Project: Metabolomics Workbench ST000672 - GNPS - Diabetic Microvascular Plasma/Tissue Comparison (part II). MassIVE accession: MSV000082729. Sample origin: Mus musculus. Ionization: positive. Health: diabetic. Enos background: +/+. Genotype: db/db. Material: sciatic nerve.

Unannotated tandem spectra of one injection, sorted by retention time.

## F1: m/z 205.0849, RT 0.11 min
84.9935 33
88.1100 3
103.0010 36
118.0805 100
127.9496 13
145.0092 25
145.0486 54
186.9827 20
188.1192 8

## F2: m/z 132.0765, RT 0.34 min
58.0641 4
72.0533 4
72.0829 4
86.0940 29
87.0525 6
90.0526 100
90.0894 6
114.1210 4
115.0484 2
115.1331 2

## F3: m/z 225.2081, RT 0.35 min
58.0670 4
60.0864 9
67.0570 14
82.9454 90
102.1295 65
104.9938 100
123.0326 25
152.0523 28
165.0011 57
169.0943 29
207.0982 16

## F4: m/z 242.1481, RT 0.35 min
55.0608 23
77.9707 100
77.9845 18
80.9512 18
98.9775 20
124.0771 23
154.1208 25
158.0973 26
160.0346 26
171.1492 27
181.9826 37
207.1419 29
224.1615 30
225.1081 41

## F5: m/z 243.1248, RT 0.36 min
69.0696 5
81.0703 4
113.0625 3
113.9474 4
122.9211 3
124.0759 3
161.0196 100
183.0088 17
184.9692 13
197.1234 6
202.0816 8
207.1403 8
225.0975 8
225.1523 10

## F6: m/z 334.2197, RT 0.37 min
129.0562 18
135.1154 18
136.9373 16
153.1263 18
169.9829 30
170.0192 30
171.1388 24
252.0261 27
281.1773 18
299.1490 21
299.1866 100
317.1845 37
317.2038 19
334.2151 88

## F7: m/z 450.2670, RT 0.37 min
120.9663 13
121.9684 9
186.9975 9
187.9999 6
202.9703 40
203.9739 30
268.9987 9
284.9696 68
285.9757 100
336.8568 7
368.1424 7
415.2452 6
433.2026 17
433.2279 8

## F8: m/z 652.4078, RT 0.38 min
144.9254 8
276.9024 9
292.8778 15
324.9039 12
456.8677 5
472.8587 5
554.8470 6
574.8573 8
592.1973 18
592.8452 10
592.9404 8
635.2349 6
635.3739 16
652.3998 100

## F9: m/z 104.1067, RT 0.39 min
56.0474 1
58.0650 23
59.0742 2
60.0808 32
104.1038 100

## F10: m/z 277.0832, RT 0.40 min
98.9787 45
112.8958 100
128.9558 13
136.9464 20
146.1541 21
157.0564 28
195.0039 16
195.1074 24
201.1717 16
203.0991 24
217.0322 25
217.0914 33
260.1308 64

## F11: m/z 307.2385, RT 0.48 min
123.0816 2
123.1163 7
168.1013 3
173.0804 1
180.1025 2
192.1386 1
206.0900 3
208.1280 3
216.1393 4
217.1130 2
220.9743 1
234.1473 49
290.1855 5
307.2381 100

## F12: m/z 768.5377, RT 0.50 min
376.2585 100
393.2856 67
751.5114 15
768.5375 20

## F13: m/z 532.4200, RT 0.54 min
118.0824 2
140.1423 11
146.1177 2
157.1702 82
398.2697 3
515.3500 2
530.7086 3
532.4167 100

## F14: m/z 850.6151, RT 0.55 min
376.2598 13
475.3655 100
790.4576 3
850.6213 12

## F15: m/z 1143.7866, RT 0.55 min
376.2597 64
393.2866 100
751.5097 33
768.5380 77
1143.7777 21

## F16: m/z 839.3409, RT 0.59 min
88.1142 4
425.1364 3
453.1684 10
463.3649 86
464.3684 100

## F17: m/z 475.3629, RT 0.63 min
100.1137 5
293.1875 1
302.1871 2
376.2604 67
415.2157 1
475.3642 100

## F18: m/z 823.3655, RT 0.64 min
409.1631 24
437.1940 100
823.3641 33

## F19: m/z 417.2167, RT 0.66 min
86.0336 2
88.1155 10
91.0564 2
102.1348 4
103.1367 2
119.0879 45
120.0885 42
121.0912 7
133.0635 3
135.0786 1
136.0811 3
339.1674 3
400.3529 2
417.2210 100

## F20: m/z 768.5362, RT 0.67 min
376.2604 100
393.2875 52
751.5122 11
768.5369 19

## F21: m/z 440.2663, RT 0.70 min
57.0715 11
71.0893 23
85.0297 6
88.1142 23
99.0022 6
101.0280 5
113.1380 11
180.9831 50
198.9914 60
215.9502 7
256.9650 24
311.1203 55
338.1978 6
423.2386 100

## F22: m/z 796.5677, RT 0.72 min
376.2566 50
382.2364 4
382.2888 4
392.2586 6
393.2780 7
421.3192 100
437.1848 5
438.1998 2
517.8715 3
734.3469 6
736.7487 3
779.3704 7
779.5043 7

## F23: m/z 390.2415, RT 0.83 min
57.0747 5
88.1142 13
102.1260 6
222.1298 5
271.9336 19
288.1694 6
306.1772 10
329.8784 6
355.2460 11
355.2726 6
372.2365 7
373.1964 7
373.2878 5
390.2394 100

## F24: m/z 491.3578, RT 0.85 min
59.0620 7
100.1110 9
207.1122 5
224.1409 3
308.1978 20
308.2217 2
371.0536 3
374.2446 20
377.3257 3
391.0098 3
392.2527 48
473.1248 3
474.3259 2
491.3560 100

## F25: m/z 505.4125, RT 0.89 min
88.1130 15
105.0661 1
105.0795 1
177.1045 2
239.1440 2
339.1689 1
407.3462 2
408.3435 25
418.3280 1
422.1719 2
425.3607 3
425.3757 4
445.1664 2
505.4123 100

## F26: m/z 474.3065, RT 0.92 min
88.1134 20
111.0458 5
161.1336 4
211.1316 8
229.1374 12
377.3126 6
377.3372 15
394.3569 6
439.3181 4
457.2563 23
457.2841 15
457.3001 5
457.3447 4
474.3015 100

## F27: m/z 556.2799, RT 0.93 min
133.0846 5
177.1086 3
215.0478 5
230.2465 8
333.1220 3
371.2325 21
380.1477 3
393.1452 28
433.1759 8
433.1883 3
511.2229 100
539.3895 4
539.4199 6
556.2805 68

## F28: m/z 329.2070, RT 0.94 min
59.0600 2
98.9860 42
174.9902 20
176.9899 8
251.0000 3
252.9965 19
253.0068 4
294.2152 7
312.1635 10
329.2070 100

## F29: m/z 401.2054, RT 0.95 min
59.0636 46
88.1152 51
89.1180 19
102.1283 14
147.0832 8
265.2759 14
271.1587 6
280.9347 6
296.9526 21
366.3061 16
382.9391 13
383.3287 10
384.2550 13
401.2069 100

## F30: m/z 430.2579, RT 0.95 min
88.1146 91
102.1280 6
372.3072 10
395.3398 7
413.2876 9
430.2594 100

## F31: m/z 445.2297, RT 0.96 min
59.0652 29
100.1167 10
102.1292 10
202.9604 55
236.9332 15
316.1792 60
428.2975 20
428.3151 100

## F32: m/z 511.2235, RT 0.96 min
91.0523 1
119.0898 5
175.0150 4
215.0461 3
215.0575 1
275.0720 9
275.0862 2
293.0905 3
333.1142 2
333.1323 1
390.9042 3
393.1463 37
433.1781 12
511.2236 100

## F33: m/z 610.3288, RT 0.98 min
83.0876 1
100.1134 6
266.9982 5
333.1258 1
355.0660 8
393.1409 6
393.1714 3
433.1806 5
511.2277 45
550.0865 1
610.3257 100

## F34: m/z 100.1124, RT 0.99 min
53.0440 6
55.0574 97
83.0870 80
100.1146 100

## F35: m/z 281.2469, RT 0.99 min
57.0730 20
81.0717 27
98.9778 50
149.0219 46
150.0277 86
151.0282 100
161.0062 20
206.0842 22
236.9343 36
239.1438 29
239.1718 38
263.2333 20
264.1482 35
281.2451 37

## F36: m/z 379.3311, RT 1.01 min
88.1143 5
100.1243 3
101.1156 3
123.1158 4
196.9388 3
214.9547 17
214.9881 3
236.1693 7
256.9471 6
274.9978 3
296.1754 7
306.2422 11
319.1649 10
379.3327 100

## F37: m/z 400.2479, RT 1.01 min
88.0762 7
88.1139 100
102.1290 6
252.2729 2
264.2694 8
271.1602 12
339.9732 4
382.2934 9
383.2777 10
400.2509 61

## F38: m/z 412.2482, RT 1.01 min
83.0847 14
88.1149 19
100.1140 83
338.2007 11
339.2137 11
339.2332 8
371.1535 3
412.2463 100

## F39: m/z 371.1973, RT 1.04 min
59.0632 73
85.0306 5
88.1119 3
88.1239 7
129.0518 8
241.1858 3
262.0839 3
268.2616 90
371.1927 100

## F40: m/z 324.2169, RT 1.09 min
88.1122 5
149.0237 43
205.0867 15
223.0991 3
223.1125 3
253.1882 4
271.2051 17
279.1623 37
282.1786 5
289.2086 12
289.2249 9
306.2246 10
307.2284 19
324.2165 100

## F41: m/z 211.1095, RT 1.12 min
88.1133 5
127.0574 38
149.0610 26
169.1120 14
211.1090 100

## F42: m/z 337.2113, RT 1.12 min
59.0631 87
166.1326 6
279.1027 8
337.2123 100

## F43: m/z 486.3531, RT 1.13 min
83.0880 2
88.1134 43
100.1214 11
303.1648 9
385.2462 5
399.2630 3
469.1887 6
486.3510 100

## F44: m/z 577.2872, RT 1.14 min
59.0671 10
133.0874 13
447.2721 6
472.1588 30
472.1794 42
472.2076 24
480.4077 25
490.2081 25
525.9133 13
560.3700 20
560.3868 36
560.4167 20
575.5854 13
577.2856 100

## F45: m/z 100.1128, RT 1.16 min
53.0433 6
54.8925 3
55.0581 100
58.0705 2
83.0883 77
100.1140 82

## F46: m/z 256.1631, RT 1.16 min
59.0624 9
71.9470 10
105.0379 20
113.9513 23
127.0860 16
151.1034 15
154.9767 38
154.9984 8
163.0740 55
163.0938 8
214.1545 12
239.1146 7
239.1474 100
239.1700 19

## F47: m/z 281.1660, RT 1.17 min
57.0704 7
98.9724 10
149.0237 79
150.0257 92
151.0276 100
159.0334 10
180.0659 10
197.0936 11
205.0808 8
206.0939 11
207.0904 11
207.1157 6
239.1561 9
281.1643 78

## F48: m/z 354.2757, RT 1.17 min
88.1123 84
113.0400 9
113.0670 4
168.0680 5
182.0857 3
183.1089 11
253.1530 13
267.1454 7
267.1719 3
319.1932 11
337.2208 19
337.2714 33
354.2737 100

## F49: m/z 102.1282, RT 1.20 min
58.0688 1
60.0481 44
60.0844 30
102.1301 100

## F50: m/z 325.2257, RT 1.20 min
84.0827 5
88.1168 6
133.0915 2
150.0262 2
176.1074 58
177.0107 4
180.1763 4
208.1719 2
224.0975 5
226.1808 2
238.1574 7
283.1789 5
290.2060 4
325.2292 100

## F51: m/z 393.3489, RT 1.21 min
218.1240 3
292.1988 2
293.1814 3
302.1884 6
320.2570 5
376.2585 100
393.3463 29

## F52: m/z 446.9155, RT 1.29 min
59.0636 7
85.0286 6
203.1807 26
343.2636 25
387.2544 100
388.2523 35
388.2698 27

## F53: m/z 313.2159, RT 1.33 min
65.0401 8
84.0807 4
88.1121 2
91.0559 74
121.0285 6
121.0445 6
149.0222 95
205.0883 29
214.1059 6
239.0714 10
271.1616 2
271.9424 9
295.2614 9
313.2159 100

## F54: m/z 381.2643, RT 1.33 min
58.0697 17
88.1115 77
172.9435 100
196.0714 15
196.1238 23
216.9124 32
238.0996 17
258.9709 18
260.9279 18
260.9598 44
320.9772 20
321.0227 39
321.1778 15
381.2672 84

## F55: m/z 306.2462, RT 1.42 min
55.0569 24
57.0747 31
69.0710 9
88.1139 36
113.0597 11
113.1362 14
121.0313 100
169.1982 34
219.1698 15
219.1782 19
227.2001 12
271.2021 13
289.2105 9
306.2503 92

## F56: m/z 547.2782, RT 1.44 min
59.0655 22
89.0616 20
184.0802 38
292.2387 30
336.2693 20
383.1386 13
383.1709 14
403.2257 12
404.2339 27
450.4050 19
529.3800 34
530.3719 91
530.3956 40
547.2808 100

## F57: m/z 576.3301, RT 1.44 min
88.1142 30
313.2740 8
455.1788 17
455.1891 3
455.2081 6
455.2173 3
459.2516 4
479.3896 10
496.4117 23
516.2167 5
516.2568 8
518.2985 3
518.3245 10
576.3287 100

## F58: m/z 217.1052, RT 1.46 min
98.9764 50
113.9512 13
157.0115 35
157.0768 12
217.1057 100

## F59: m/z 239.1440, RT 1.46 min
77.0435 5
98.9793 4
105.0360 7
127.0508 9
155.0425 8
163.0745 26
163.0901 8
163.1177 5
169.0944 5
170.0777 10
179.0825 10
180.9744 6
197.0951 14
239.1417 100

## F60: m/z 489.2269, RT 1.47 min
88.1143 7
105.0804 8
472.3167 13
489.2248 100

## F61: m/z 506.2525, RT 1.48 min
105.0733 15
140.1302 2
365.2436 3
365.2651 53
369.1706 13
383.1366 5
445.2221 7
489.2218 100
506.2599 33

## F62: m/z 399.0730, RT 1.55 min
61.0883 4
85.0286 20
88.1110 10
199.0666 30
256.9532 11
280.1142 8
296.2946 100
299.1626 61
338.9622 35
381.3168 9

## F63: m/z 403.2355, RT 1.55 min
86.0333 8
88.1135 7
173.0882 10
174.0959 8
188.1163 8
228.1412 19
343.2730 13
344.1260 6
344.2807 13
345.1575 7
359.1825 6
373.1931 44
388.2215 11
403.2393 100

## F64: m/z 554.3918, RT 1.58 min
104.1074 3
184.0730 12
478.3304 5
496.3403 100
554.3915 13

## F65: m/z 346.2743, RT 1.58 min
80.9759 4
88.1105 2
98.9850 33
174.9919 18
176.9896 11
187.1438 3
251.0010 8
252.9986 21
329.0084 49
329.0305 6
329.1010 2
329.2507 7
331.1807 2
346.2747 100

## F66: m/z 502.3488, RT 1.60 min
104.1072 3
120.9668 3
164.0052 3
313.2722 4
339.2858 11
361.2696 5
399.2452 3
399.2637 2
422.3719 4
441.2338 4
443.2726 33
459.2458 25
485.3405 4
502.3475 100

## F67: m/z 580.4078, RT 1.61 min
184.0738 40
457.2068 2
504.3464 4
522.3558 100

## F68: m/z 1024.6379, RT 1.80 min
485.2445 5
486.2658 6
486.2849 2
522.3508 11
523.3694 2
543.6205 2
544.3356 63
545.3412 66
744.5145 2
1024.6428 100

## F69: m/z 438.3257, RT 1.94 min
155.0104 5
266.2852 100
284.2955 50
364.2622 15
395.2569 6
420.2872 54
421.3528 3

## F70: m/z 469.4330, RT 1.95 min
89.0568 11
100.1133 29
283.1777 46
284.1851 30
328.2932 55
328.3157 9
343.2223 10
408.2597 11
408.2811 9
409.1714 9
409.2428 23
416.3314 9
452.3596 27
469.4300 100

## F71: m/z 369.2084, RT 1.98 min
81.0721 1
84.0826 2
88.1110 3
98.9850 1
100.1116 1
155.0827 1
197.1366 1
311.1906 2
324.2837 3
351.3403 1
352.1741 1
352.2941 3
352.3318 2
369.2101 100

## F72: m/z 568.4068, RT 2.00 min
104.1076 3
184.0736 13
492.3452 7
510.3564 100
568.4090 15

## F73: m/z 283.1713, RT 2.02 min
102.9710 61
114.9593 7
114.9644 54
162.9943 77
163.0342 69
171.0262 26
182.0824 100
241.1618 47
247.2474 32

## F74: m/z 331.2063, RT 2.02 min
59.0628 9
91.0553 47
92.0627 23
98.9860 92
149.0210 47
150.0289 100
176.9870 32
205.0915 6
206.0942 23
240.0805 37
253.0030 51
314.1490 99
316.1759 62
331.2079 72

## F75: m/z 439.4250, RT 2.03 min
88.1134 22
142.0274 2
155.0098 4
239.1553 3
266.2861 23
267.2896 100
284.2954 10
285.2985 53
319.1967 5
352.3206 4
365.2679 10
396.2654 6
421.2913 70
439.4219 26

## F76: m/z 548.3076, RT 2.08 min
104.1084 5
119.0867 15
133.0650 3
135.0839 1
235.1391 2
263.1276 5
307.1173 3
343.3071 2
397.1997 6
488.2569 2
489.2401 14
492.2743 2
531.2741 52
548.3096 100

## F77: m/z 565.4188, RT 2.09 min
102.1254 4
441.2035 51
442.2157 6
444.2102 3
444.2283 4
459.2129 8
459.2291 4
464.3135 14
466.3278 3
502.2590 51
505.2697 8
506.3672 11
507.3640 100
565.4230 39

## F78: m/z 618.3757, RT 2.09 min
88.1124 13
374.3075 3
454.2171 3
474.2719 3
533.3254 3
533.3423 10
557.4353 4
558.4321 6
558.4670 10
560.2480 7
583.4153 1
618.3793 100

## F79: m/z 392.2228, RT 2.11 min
113.1312 4
121.0311 4
149.0228 100
150.0269 55
167.0330 13
168.0360 6
262.1516 5
271.9406 5
279.1590 7
280.1604 11
308.1577 4
310.1722 17
351.1989 5
392.2263 4

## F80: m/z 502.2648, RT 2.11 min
85.0281 1
88.1124 1
100.1122 1
146.9871 1
161.9645 3
339.2881 1
359.2090 1
441.2077 41
443.2511 6
443.2821 2
459.2233 3
459.2437 4
485.3272 2
502.2656 100

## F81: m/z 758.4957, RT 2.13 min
441.2057 68
459.2142 3
502.2598 100
758.4991 72

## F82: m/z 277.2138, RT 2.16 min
98.9757 21
152.0445 3
157.0177 24
158.9972 3
159.0315 3
194.0945 2
199.0266 4
217.0372 4
217.0717 4
218.1415 2
235.1166 4
235.1702 5
260.1617 2
277.2119 100

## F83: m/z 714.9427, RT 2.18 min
292.2994 12
310.3097 10
441.2124 11
446.3039 11
459.2177 23
464.3143 100
465.3159 12
564.2146 5
595.2094 4
613.2244 5
625.2645 6
655.4162 9
656.2642 6
714.9402 38

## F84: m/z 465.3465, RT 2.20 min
155.0089 3
173.0190 3
292.3001 16
293.3039 100
310.3111 11
311.3141 65
390.2795 3
391.2773 16
447.3077 75
463.8326 4

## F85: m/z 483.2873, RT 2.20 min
136.9302 6
192.9593 8
240.2341 4
292.2995 10
310.3241 9
341.3055 4
342.3094 48
439.3539 4
441.2058 37
441.2878 3
442.1837 5
459.2217 25
464.3150 4
483.2863 100

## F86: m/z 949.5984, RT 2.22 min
443.2484 12
486.2956 85
633.4214 32
651.4440 3
693.4708 4
829.6420 100
831.6296 3
847.6531 11
889.6851 57
932.6512 3
949.5929 60

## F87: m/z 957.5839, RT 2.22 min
432.2589 4
464.2983 4
464.3189 9
486.2858 22
487.2859 2
494.3150 7
547.3634 7
683.0816 8
812.4282 3
875.5849 12
880.5840 12
897.4233 3
897.7405 3
957.5880 100

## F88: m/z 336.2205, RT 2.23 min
149.0162 5
295.1957 100
319.2953 8
336.2205 4

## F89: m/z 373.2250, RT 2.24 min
246.2354 14
263.2353 22
264.2396 22
271.9344 26
283.2614 11
284.2703 11
295.1924 100
313.1749 12
313.3278 64
313.3456 30
314.9277 20
338.2837 8
356.1184 30
373.2266 39

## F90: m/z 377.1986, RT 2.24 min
59.0658 2
98.9784 2
123.1127 4
149.0208 7
256.9659 53
274.9727 1
295.1926 34
304.2236 3
304.8973 5
316.9045 4
317.0248 8
336.1856 3
336.2321 3
377.1974 100

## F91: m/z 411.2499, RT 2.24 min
59.0650 3
132.1402 2
253.1311 2
308.1556 13
310.1685 100
310.1943 4
351.1991 31
351.2384 4
352.1887 4
370.1929 5
